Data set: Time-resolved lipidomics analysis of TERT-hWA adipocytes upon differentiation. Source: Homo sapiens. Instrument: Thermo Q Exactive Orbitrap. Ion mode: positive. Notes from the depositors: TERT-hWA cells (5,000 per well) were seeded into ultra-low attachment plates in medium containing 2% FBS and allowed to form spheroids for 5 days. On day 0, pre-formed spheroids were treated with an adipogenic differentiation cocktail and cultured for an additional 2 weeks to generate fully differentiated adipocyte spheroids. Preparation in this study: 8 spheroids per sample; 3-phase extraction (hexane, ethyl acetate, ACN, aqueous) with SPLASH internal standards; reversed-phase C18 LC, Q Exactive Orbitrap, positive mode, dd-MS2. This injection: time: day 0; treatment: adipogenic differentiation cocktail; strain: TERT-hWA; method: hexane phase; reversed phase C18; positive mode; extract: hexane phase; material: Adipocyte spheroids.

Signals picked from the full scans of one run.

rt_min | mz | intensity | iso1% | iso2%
23.43 | 431.9180 | 1.3e5 | - | -
23.43 | 355.1734 | 5.2e4 | - | -
23.43 | 328.2486 | 4.6e4 | - | -
23.48 | 290.1963 | 5.3e4 | - | -
23.48 | 355.2895 | 5.1e4 | - | -
23.52 | 932.8658 | 8.4e4 | - | -
23.52 | 751.5632 | 5.4e4 | - | -
23.57 | 672.5268 | 6.0e4 | - | -
23.57 | 276.1447 | 5.4e4 | - | -
23.57 | 845.8012 | 4.9e4 | - | -
23.61 | 866.8201 | 5.9e4 | - | -
23.61 | 348.2024 | 5.4e4 | - | -
23.61 | 674.7758 | 4.5e4 | - | -
23.66 | 933.8701 | 5.3e4 | - | -
23.66 | 601.4728 | 5.1e4 | - | -
23.74 | 322.2958 | 5.8e4 | - | -
23.74 | 666.6883 | 5.5e4 | - | -
23.79 | 310.2008 | 5.2e4 | - | -
23.84 | 911.8051 | 9.5e4 | - | -
23.84 | 375.2144 | 5.4e4 | - | -
23.88 | 310.9134 | 6.0e4 | - | -
23.88 | 267.2322 | 5.4e4 | - | -
23.88 | 441.2112 | 4.7e4 | - | -
23.88 | 341.2673 | 4.5e4 | - | -
23.92 | 295.1902 | 5.7e4 | - | -
23.92 | 327.3820 | 5.6e4 | - | -
23.92 | 460.3061 | 5.3e4 | - | -
23.92 | 380.2286 | 5.0e4 | - | -
23.92 | 297.2793 | 4.8e4 | - | -
23.97 | 406.2807 | 5.7e4 | - | -
23.97 | 289.1779 | 5.1e4 | - | -
24.01 | 273.1392 | 5.3e4 | - | -
24.01 | 329.2306 | 4.7e4 | - | -
24.06 | 402.3583 | 6.1e4 | - | -
24.06 | 399.1786 | 5.8e4 | - | -
24.06 | 463.1320 | 4.9e4 | - | -
24.06 | 322.2230 | 4.5e4 | - | -
24.10 | 305.2458 | 6.1e4 | - | -
24.10 | 405.2643 | 5.3e4 | - | -
24.10 | 845.8000 | 4.9e4 | - | -
